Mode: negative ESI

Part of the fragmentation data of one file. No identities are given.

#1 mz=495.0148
mz = { 78.958,96.968,125.031,176.992,195.003,254.965,321.045,321.161,381.015,399.018,440.970,458.986 };
I = { 28,7,8,10,30,2,100,2,5,2,2,3 };

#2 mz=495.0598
mz = { 59.009,60.990,61.984,138.051,146.965,284.968,284.979,328.985,328.997,329.254,347.002,360.001,416.979,430.969,458.936,477.015 };
I = { 34,34,66,34,66,34,34,66,66,100,100,34,66,34,34,34 };

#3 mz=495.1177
mz = { 59.009,59.015,61.983,94.976,111.019,129.019,144.039,146.967,168.980,188.028,207.005,270.074,271.062,318.878,318.898,336.893,340.860,362.883,383.075,383.095,399.103,430.982 };
I = { 28,14,14,14,98,14,14,28,14,14,14,14,100,28,14,14,14,14,14,56,14,14 };

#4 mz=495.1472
mz = { 59.011,184.977,192.052,214.035,229.996,230.006,236.083,336.887 };
I = { 10,5,92,5,5,5,100,5 };

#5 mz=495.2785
mz = { 59.009,61.989,96.957,118.989,126.903,168.986,184.974,223.020,258.922,297.144,306.081,318.890,325.179,399.151,399.218,399.240,430.955,459.300,459.330,476.939,485.291 };
I = { 33,100,82,17,67,17,17,17,17,17,17,33,17,17,33,17,17,17,17,17,17 };

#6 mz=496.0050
mz = { 78.958,158.919,176.930,236.896,238.887,256.905,258.919,319.877,322.062,363.883,363.896,380.027,380.999,397.999,398.022,399.010,416.011,452.082,459.808,477.895,478.969,478.996 };
I = { 32,100,52,11,21,52,11,21,11,11,11,11,21,11,11,11,11,11,11,11,42,32 };

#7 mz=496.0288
mz = { 78.956,96.960,166.974,196.070,240.065,240.078,284.052,328.046 };
I = { 93,4,100,7,18,4,14,29 };

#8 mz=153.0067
mz = { 59.011,78.953,80.958 };
I = { 61,100,20 };

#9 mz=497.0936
mz = { 78.956,125.032,132.027,175.034,176.994,195.006,321.051 };
I = { 22,6,8,2,7,30,100 };

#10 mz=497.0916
mz = { 59.011,61.987,96.957,110.966,198.999,228.007,255.232,287.337,291.188,291.205 };
I = { 100,100,100,51,100,51,100,51,51,100 };

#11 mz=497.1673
mz = { 59.009,79.957,93.032,96.956,108.018,171.979,172.989,182.043,183.099,223.024,224.024,225.021,227.024,238.978,241.049,249.085,255.225,256.235,257.226,417.200,483.145,497.166 };
I = { 1,1,1,1,1,15,6,1,1,2,1,2,1,1,1,1,2,1,1,7,1,100 };

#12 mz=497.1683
mz = { 59.011,61.985,171.983,172.987,179.025,241.211,255.233,417.215,497.170 };
I = { 6,24,12,12,12,6,6,12,100 };

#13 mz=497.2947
mz = { 59.012,79.952,95.950,96.956,98.951,126.901,204.048,217.053,297.141,311.128,311.168,312.134,325.186,437.272,451.289,451.310,452.303,465.267,465.306,479.282,480.293,497.294 };
I = { 3,23,18,100,5,12,16,5,3,4,7,3,7,4,5,4,4,18,3,14,7,86 };

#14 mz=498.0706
mz = { 61.985,195.050,196.049,280.025,413.097 };
I = { 7,100,15,15,15 };

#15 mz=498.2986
mz = { 61.986,124.005,147.043,165.053,168.038,179.015,258.154,498.295 };
I = { 9,5,9,5,5,5,5,100 };

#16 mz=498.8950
mz = { 78.956,148.959,166.969,234.911,278.855,296.868,312.893,330.914,331.067,348.864,348.874,392.855 };
I = { 100,38,56,19,19,19,19,56,19,74,19,19 };

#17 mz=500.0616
mz = { 59.013,61.983,96.960,110.031,126.971,134.047,134.054,148.044,153.038,154.041,165.051,177.901,196.046,218.026,219.026,238.019,261.033,303.011,329.067,339.107,339.192,372.081 };
I = { 14,28,7,7,14,14,7,14,100,7,21,7,45,34,7,21,21,21,28,39,21,21 };

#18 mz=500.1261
mz = { 41.997,61.986,97.000,127.011,135.938,139.002,146.964,153.043,154.023,165.003,165.039,194.037,197.029,198.027,198.042,213.045,216.108,219.021,219.044,245.085,339.197,364.979 };
I = { 2,5,2,2,2,2,2,4,30,15,2,2,100,5,4,2,2,4,2,2,5,4 };

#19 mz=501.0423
mz = { 59.011,92.924,192.991 };
I = { 16,100,16 };

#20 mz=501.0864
mz = { 41.011,59.011,73.026,104.028,105.992,110.032,117.017,138.999,143.046,144.023,145.058,155.023,174.020,180.074,206.059,224.062,244.034,327.179,338.915,356.934,402.896,464.928 };
I = { 14,14,14,14,7,29,14,7,7,50,7,14,14,21,14,100,14,14,14,14,14,14 };

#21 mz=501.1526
mz = { 88.035,88.042,130.049,130.060,201.080,283.086,283.102,370.089,370.105,464.302 };
I = { 13,13,66,13,13,100,27,27,27,27 };

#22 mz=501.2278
mz = { 325.176,325.197 };
I = { 50,100 };

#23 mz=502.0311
mz = { 41.996,59.010,61.988,89.019,94.978,99.004,120.973,148.057,154.020,164.999,197.029,198.032,239.968,262.012,262.030,282.008,335.971,336.000,417.056,421.866,422.876,465.860 };
I = { 1,1,4,1,2,4,1,2,6,6,100,4,4,2,4,4,5,2,6,2,2,4 };

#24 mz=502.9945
mz = { 78.953,96.961,232.227,285.058,329.023,347.034,350.992,351.021,368.999,388.999,406.966,407.000,422.861,422.887,448.952,466.862,466.959,466.984,466.993,485.012 };
I = { 33,33,33,33,67,67,33,33,33,67,33,33,67,33,33,33,33,100,33,33 };

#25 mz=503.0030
mz = { 78.955,321.048,358.951,466.978,484.997 };
I = { 66,33,50,17,100 };

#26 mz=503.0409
mz = { 59.013,92.924,94.924 };
I = { 28,14,100 };

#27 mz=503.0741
mz = { 59.010,89.019,135.030,161.040,190.032,201.033,247.042,273.055,294.962,311.156,312.164,318.885,319.061,378.853,412.899,422.862,466.873 };
I = { 20,20,100,20,20,20,100,40,20,20,20,20,40,20,20,20,61 };

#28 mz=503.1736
mz = { 59.010,88.039,89.024,100.033,100.044,101.022,119.032,130.081,142.051,150.043,154.925,160.059,202.068,220.077,220.087,258.926,265.153,282.081,282.109,466.874 };
I = { 20,7,13,7,7,13,100,13,13,27,7,7,13,13,13,7,7,52,7,13 };

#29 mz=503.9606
mz = { 78.956,96.967,158.923,176.934,180.903,198.916,272.957,294.940,304.025,362.968,374.906,384.004,392.919,402.009,405.986,406.039,408.001,423.872,449.982,467.870,467.982,485.937 };
I = { 15,4,100,10,4,4,6,17,4,4,4,36,10,18,59,4,4,4,4,8,30,6 };

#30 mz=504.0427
mz = { 78.956,136.962,176.997,181.982,181.995,194.997,321.045,359.945,485.979 };
I = { 55,55,18,72,37,18,100,18,18 };

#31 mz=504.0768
mz = { 59.009,61.984,96.959,126.908,149.003,165.035,207.004,207.016,223.025,223.982,225.001,239.970,254.936,254.970,255.936,264.966,278.258,323.985,324.003,350.981,474.062,504.074 };
I = { 29,29,14,29,29,43,29,57,29,14,43,29,100,14,14,14,14,14,14,14,43,57 };

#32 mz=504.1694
mz = { 59.010,61.984,89.019,119.029,130.045,130.081,283.126,283.162 };
I = { 2,100,2,4,2,2,2,4 };

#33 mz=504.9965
mz = { 59.010,141.011,144.967,176.981,223.022,223.035,280.973,282.990,362.971,459.328 };
I = { 80,100,20,40,40,20,40,20,40,80 };

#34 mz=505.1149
mz = { 59.011,135.938,163.028,179.045,223.026,341.105,341.116 };
I = { 66,34,66,34,100,66,34 };

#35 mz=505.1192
mz = { 59.012,78.956,96.964,96.972,158.925,176.930,198.918,198.949,223.026,234.911,294.884,367.359,381.114,399.142,406.983,425.117,443.109,461.135,468.859,468.880,468.978,487.109 };
I = { 100,26,11,11,28,11,49,11,49,21,21,16,26,16,16,28,44,26,16,21,16,16 };

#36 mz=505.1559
mz = { 59.012,147.027,162.039,192.051,223.024,252.073 };
I = { 1,1,1,99,1,100 };

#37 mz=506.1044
mz = { 59.010,78.953,132.026,134.045,153.987,175.034,194.992,195.009,223.026,224.024,329.003,330.055,408.012 };
I = { 30,15,15,15,8,38,8,15,8,8,8,100,8 };

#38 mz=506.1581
mz = { 59.010,112.980,141.014,164.036,341.101 };
I = { 76,25,25,100,51 };

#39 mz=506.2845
mz = { 59.012,88.035,130.087,201.084,223.030,223.072,224.024,283.993 };
I = { 15,10,5,100,5,5,5,5 };

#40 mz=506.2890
mz = { 41.995,59.011,61.983,138.941,152.985,167.052,168.044,179.017,211.047,223.015,224.022,281.247,506.282 };
I = { 18,54,18,18,18,18,36,18,36,18,36,100,54 };

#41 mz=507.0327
mz = { 44.994,59.011,61.992,89.039,91.021,112.982,149.009,165.037,193.034,223.024,225.004,239.052,282.997,283.259,284.978,339.197,357.001,371.062 };
I = { 7,13,3,3,3,10,13,56,3,47,100,18,3,3,17,3,3,3 };

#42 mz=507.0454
mz = { 59.010,96.953,112.979,126.895,126.909,265.139,265.153,479.275,479.309,489.031,489.071,507.046 };
I = { 21,11,11,11,11,21,21,31,31,100,11,31 };

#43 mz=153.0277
mz = { 59.013,78.958,123.034 };
I = { 66,100,34 };

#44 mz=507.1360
mz = { 59.011,68.992,78.956,96.967,112.982,158.927,223.030,225.016,225.031,253.105,277.138,289.023,347.113,365.125,409.007,409.106,427.125,445.137,453.106,471.113,489.127,507.141 };
I = { 24,6,12,6,38,26,6,6,6,8,6,9,8,15,13,25,28,8,25,45,81,100 };

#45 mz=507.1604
mz = { 59.010,68.995,112.980,192.047,193.051,194.055,221.078,223.018,225.011,252.071,253.072,254.073,254.095,277.017,290.019,300.977,380.964 };
I = { 55,14,55,100,67,55,14,14,14,67,67,67,41,14,14,14,14 };

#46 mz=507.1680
mz = { 59.009,112.979,130.046,201.083,283.086,354.122 };
I = { 25,25,75,100,25,75 };

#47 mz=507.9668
mz = { 160.040,186.034,204.032,205.025,230.026,230.037,289.986,471.965,471.977 };
I = { 20,80,61,40,100,20,20,40,20 };

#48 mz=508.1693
mz = { 145.060,222.074,225.010,230.026,263.099 };
I = { 100,25,25,25,50 };

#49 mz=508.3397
mz = { 59.012,224.066,283.260,508.333 };
I = { 100,50,100,50 };

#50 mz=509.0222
mz = { 59.012,141.007,141.019,204.968,223.023,223.032,263.007,286.970,327.005,384.955 };
I = { 50,50,100,25,75,25,25,50,25,25 };

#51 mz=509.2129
mz = { 59.010,88.033,186.120,192.056,236.076,272.114,272.130 };
I = { 51,51,51,51,100,51,100 };

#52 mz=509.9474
mz = { 59.010,78.957,158.918,176.930,176.992,180.907,198.916,234.909,264.044,282.848,282.862,300.867,306.054,336.002,336.018,336.875,352.858,377.895,398.901,408.001,412.821,509.945 };
I = { 18,100,18,18,18,41,18,18,18,18,18,59,82,18,41,18,18,41,100,41,18,59 };

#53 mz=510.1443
mz = { 61.984,201.085,202.083,223.061,224.071,286.066 };
I = { 40,61,20,40,40,100 };

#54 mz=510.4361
mz = { 42.996,59.011,78.953,96.968,158.918,176.934,222.050,223.045,266.043,287.118,300.106,331.103,356.099,387.779,396.861,412.821,421.169,456.843,457.164,470.154,492.151,492.873 };
I = { 16,68,24,16,16,24,32,24,52,40,16,24,24,16,28,100,24,100,24,24,16,16 };

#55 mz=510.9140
mz = { 42.996,59.010,198.947,258.908,258.930,282.963,292.893,299.963,300.967,302.966,316.936,317.888,318.877,352.850,360.934,396.867,396.895,412.827,456.831,492.811,492.836,492.899 };
I = { 24,41,7,7,7,7,24,7,24,7,7,17,7,7,24,80,17,100,63,41,17,24 };

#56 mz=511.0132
mz = { 59.008,78.952,136.955,154.973,175.035,234.903,256.893,256.929,292.887,337.019,338.852,354.842,370.936,388.957,388.971,396.827,412.818,456.792,456.816,464.927,474.826 };
I = { 20,20,20,100,10,10,10,10,10,10,10,10,10,20,29,10,10,10,10,10,10 };

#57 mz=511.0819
mz = { 59.009,78.952,97.036,128.031,143.042,153.063,154.972,160.007,162.019,166.100,169.060,179.049,197.060,254.083,272.086,304.051,304.088,306.073,412.823,421.080,439.104,467.084 };
I = { 8,15,8,15,30,8,8,15,23,23,8,15,15,23,37,37,15,100,15,15,23,15 };

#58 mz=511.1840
mz = { 61.987,68.993,96.959,110.971,165.035,167.029,171.979,172.990,182.037,223.023,226.025,239.056,248.081,284.975,284.989,417.211,418.984,431.222,492.985,493.016,497.156,511.177 };
I = { 70,5,5,20,5,5,15,10,5,5,5,5,20,5,5,5,10,10,20,15,28,100 };

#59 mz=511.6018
mz = { 78.953,328.030,337.901,378.048,408.016,408.027,511.604 };
I = { 100,50,50,50,100,50,100 };

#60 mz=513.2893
mz = { 59.009,96.958,147.043,179.019,205.159,211.038,339.203,347.012,417.213,513.288 };
I = { 13,96,13,25,25,13,13,25,13,100 };
